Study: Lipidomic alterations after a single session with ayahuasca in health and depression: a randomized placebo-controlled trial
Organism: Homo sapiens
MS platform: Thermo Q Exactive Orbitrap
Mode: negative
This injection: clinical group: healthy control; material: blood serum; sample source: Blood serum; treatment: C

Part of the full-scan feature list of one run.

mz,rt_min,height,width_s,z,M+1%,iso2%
315.254,12.43,2.0e5,21,-,-,-
425.276,12.43,1.8e5,9,-,-,-
129.031,12.43,1.7e5,6,-,-,-
355.153,12.44,2.0e5,17,-,-,-
425.364,12.44,1.9e5,7,-,-,-
380.157,12.45,2.5e5,20,-,-,-
353.173,12.45,2.3e5,30,-,-,-
207.066,12.45,1.8e5,10,-,-,-
405.213,12.46,3.3e5,102,-,-,-
561.327,12.46,2.9e5,90,-,-,-
389.291,12.46,2.4e5,6,-,-,-
381.132,12.46,1.8e5,14,-,-,-
358.962,12.46,1.8e5,8,-,-,-
347.171,12.48,3.9e5,93,-,-,-
311.150,12.48,2.6e5,32,-,-,-
159.103,12.48,2.5e5,69,-,-,-
216.994,12.48,2.3e5,7,-,-,-
511.330,12.48,1.8e5,12,-,-,-
411.179,12.49,2.9e5,78,-,-,-
139.076,12.49,2.5e5,109,-,-,-
201.150,12.49,2.4e5,15,-,-,-
347.208,12.49,2.4e5,20,-,-,-
267.124,12.49,2.3e5,11,-,-,-
247.119,12.49,2.3e5,13,-,-,-
172.106,12.49,1.8e5,4,-,-,-
397.245,12.49,1.8e5,4,-,-,-
337.106,12.49,1.6e5,8,-,-,-
467.313,12.50,3.3e5,7,-,-,-
198.114,12.50,3.1e5,82,-,-,-
279.164,12.50,2.8e5,15,-,-,-
436.182,12.50,2.1e5,43,-,-,-
514.305,12.50,1.8e5,9,-,-,-
215.010,12.50,1.8e5,9,-,-,-
331.213,12.50,1.5e5,7,-,-,-
361.150,12.50,1.4e5,8,-,-,-
215.129,12.51,3.8e5,118,-,-,-
285.135,12.51,3.6e5,102,-,-,-
327.218,12.51,2.6e5,32,-,-,-
282.252,12.51,2.3e5,9,-,-,-
385.223,12.53,2.2e5,31,-,-,-
141.053,12.53,1.8e5,15,-,-,-
433.244,12.54,2.9e5,33,-,-,-
353.014,12.54,1.7e5,8,-,-,-
509.252,12.55,2.4e5,13,-,-,-
233.103,12.55,2.3e5,10,-,-,-
280.979,12.55,2.2e5,6,-,-,-
313.275,12.55,2.0e5,20,-,-,-
536.271,12.55,1.9e5,26,-,-,-
253.085,12.55,1.7e5,6,-,-,-
362.982,12.55,1.6e5,4,-,-,-
327.145,12.56,2.9e5,31,-,-,-
418.215,12.56,2.3e5,12,-,-,-
355.176,12.56,2.3e5,7,-,-,-
167.071,12.56,2.2e5,7,-,-,-
245.176,12.56,1.8e5,6,-,-,-
207.066,12.56,1.7e5,11,-,-,-
182.950,12.56,1.5e5,8,-,-,-
110.976,12.57,2.8e5,75,-,-,-
287.994,12.57,2.7e5,20,-,-,-
243.087,12.57,2.6e5,69,-,-,-
317.124,12.57,2.2e5,7,-,-,-
126.905,12.57,2.1e5,7,-,-,-
369.264,12.57,2.0e5,5,-,-,-
281.175,12.57,1.9e5,6,-,-,-
277.129,12.57,1.7e5,16,-,-,-
216.917,12.57,1.2e5,6,-,-,-
149.061,12.59,2.0e5,6,-,-,-
469.158,12.59,1.9e5,16,-,-,-
337.206,12.59,1.8e5,6,-,-,-
141.012,12.59,1.6e5,8,-,-,-
217.014,12.60,2.6e5,3,-,-,-
194.989,12.60,2.1e5,15,-,-,-
480.245,12.60,1.6e5,9,-,-,-
377.182,12.60,1.5e5,7,-,-,-
213.016,12.61,3.1e5,97,-,-,-
437.195,12.61,2.3e5,12,-,-,-
247.119,12.61,2.1e5,6,-,-,-
395.166,12.61,1.8e5,4,-,-,-
552.266,12.61,1.7e5,14,-,-,-
352.213,12.61,1.6e5,7,-,-,-
371.244,12.61,1.6e5,14,-,-,-
321.111,12.62,2.9e5,62,-,-,-
403.270,12.62,2.7e5,28,-,-,-
359.244,12.62,2.0e5,18,-,-,-
481.221,12.62,1.9e5,8,-,-,-
381.132,12.62,1.8e5,20,-,-,-
314.169,12.62,1.8e5,19,-,-,-
369.168,12.62,1.8e5,17,-,-,-
127.076,12.63,3.3e5,96,-,-,-
439.379,12.63,1.8e5,4,-,-,-
281.140,12.63,1.5e5,4,-,-,-
333.192,12.65,3.8e5,14,-,-,-
255.088,12.65,2.7e5,21,-,-,-
392.156,12.65,2.6e5,33,-,-,-
353.173,12.65,2.4e5,34,-,-,-
523.256,12.65,2.1e5,10,-,-,-
495.442,12.65,1.9e5,25,-,-,-
329.197,12.65,1.8e5,12,-,-,-
382.341,12.65,1.8e5,17,-,-,-
323.090,12.65,1.7e5,12,-,-,-
275.114,12.65,1.6e5,5,-,-,-
197.118,12.65,1.5e5,9,-,-,-
494.224,12.66,2.4e5,22,-,-,-
259.082,12.66,2.3e5,4,-,-,-
409.332,12.66,2.1e5,4,-,-,-
383.317,12.66,2.1e5,24,-,-,-
397.245,12.66,1.9e5,15,-,-,-
287.045,12.66,1.6e5,4,-,-,-
425.276,12.66,1.6e5,4,-,-,-
519.149,12.67,2.5e5,102,-,-,-
453.227,12.67,2.2e5,6,-,-,-
341.306,12.67,1.7e5,17,-,-,-
302.999,12.68,2.1e5,7,-,-,-
126.905,12.68,1.9e5,19,-,-,-
206.155,12.68,1.8e5,14,-,-,-
341.206,12.68,1.7e5,7,-,-,-
168.030,12.70,2.6e5,27,-,-,-
501.307,12.70,1.7e5,11,-,-,-
473.280,12.71,3.1e5,27,-,-,-
217.014,12.71,2.5e5,6,-,-,-
287.994,12.71,2.2e5,25,-,-,-
418.215,12.71,1.7e5,12,-,-,-
186.031,12.71,1.6e5,13,-,-,-
209.969,12.72,3.9e5,90,-,-,-
227.054,12.72,2.8e5,67,-,-,-
466.193,12.72,2.1e5,6,-,-,-
281.037,12.72,1.7e5,13,-,-,-
353.216,12.72,1.6e5,5,-,-,-
380.157,12.73,2.1e5,10,-,-,-
233.103,12.73,2.0e5,28,-,-,-
153.023,12.73,1.9e5,31,-,-,-
465.987,12.73,1.9e5,24,-,-,-
128.035,12.73,1.5e5,6,-,-,-
670.574,12.74,2.6e5,23,-,-,-
369.168,12.74,1.8e5,3,-,-,-
508.240,12.74,1.7e5,5,-,-,-
321.156,12.76,2.6e5,32,-,-,-
325.142,12.76,2.3e5,59,-,-,-
317.124,12.76,2.0e5,21,-,-,-
357.156,12.77,1.7e5,7,-,-,-
184.098,12.78,3.4e5,85,-,-,-
203.093,12.78,2.2e5,46,-,-,-
494.224,12.78,2.2e5,25,-,-,-
149.061,12.78,2.0e5,11,-,-,-
443.228,12.78,2.0e5,24,-,-,-
396.146,12.79,3.5e5,54,-,-,-
323.127,12.79,3.1e5,47,-,-,-
437.195,12.79,2.6e5,30,-,-,-
509.253,12.79,2.1e5,9,-,-,-
341.207,12.79,1.6e5,9,-,-,-
341.223,12.79,1.6e5,11,-,-,-
469.158,12.79,1.6e5,8,-,-,-
489.191,12.79,1.5e5,7,-,-,-
482.224,12.79,1.5e5,7,-,-,-
358.962,12.79,1.4e5,7,-,-,-
293.080,12.80,2.4e5,56,-,-,-
509.352,12.80,1.8e5,9,-,-,-
389.290,12.80,1.7e5,5,-,-,-
137.061,12.80,1.6e5,8,-,-,-
335.236,12.80,1.5e5,6,-,-,-
283.228,12.82,2.6e5,5,-,-,-
459.327,12.82,2.1e5,12,-,-,-
159.976,12.82,2.1e5,13,-,-,-
248.582,12.83,2.3e5,4,-,-,-
395.148,12.83,1.9e5,21,-,-,-
353.306,12.83,1.8e5,7,-,-,-
425.195,12.83,1.7e5,17,-,-,-
401.254,12.83,1.6e5,7,-,-,-
363.158,12.84,1.5e5,7,-,-,-
220.981,12.84,1.5e5,6,-,-,-
269.103,12.84,1.4e5,4,-,-,-
283.119,12.84,1.4e5,10,-,-,-
313.275,12.84,1.3e5,7,-,-,-
309.111,12.85,3.5e5,77,-,-,-
467.206,12.85,2.8e5,25,-,-,-
339.122,12.85,2.0e5,12,-,-,-
434.203,12.85,1.8e5,5,-,-,-
425.276,12.85,1.7e5,12,-,-,-
409.200,12.85,1.6e5,8,-,-,-
165.067,12.85,1.4e5,7,-,-,-
241.072,12.87,2.2e5,20,-,-,-
267.124,12.87,2.0e5,13,-,-,-
420.188,12.87,1.7e5,14,-,-,-
347.208,12.87,1.3e5,7,-,-,-
531.282,12.88,2.6e5,5,-,-,-
179.956,12.88,2.3e5,18,-,-,-
395.184,12.88,2.3e5,42,-,-,-
411.161,12.88,2.1e5,10,-,-,-
295.131,12.88,2.0e5,20,-,-,-
359.939,12.88,1.7e5,5,-,-,-
343.249,12.88,1.7e5,12,-,-,-
399.179,12.88,1.4e5,4,-,-,-
295.095,12.89,2.9e5,86,-,-,-
320.110,12.89,2.3e5,15,-,-,-
397.200,12.89,1.9e5,31,-,-,-
457.281,12.89,1.7e5,10,-,-,-
498.171,12.89,1.6e5,6,-,-,-
395.166,12.89,1.5e5,7,-,-,-
337.106,12.89,1.5e5,20,-,-,-
381.169,12.90,2.9e5,77,-,-,-
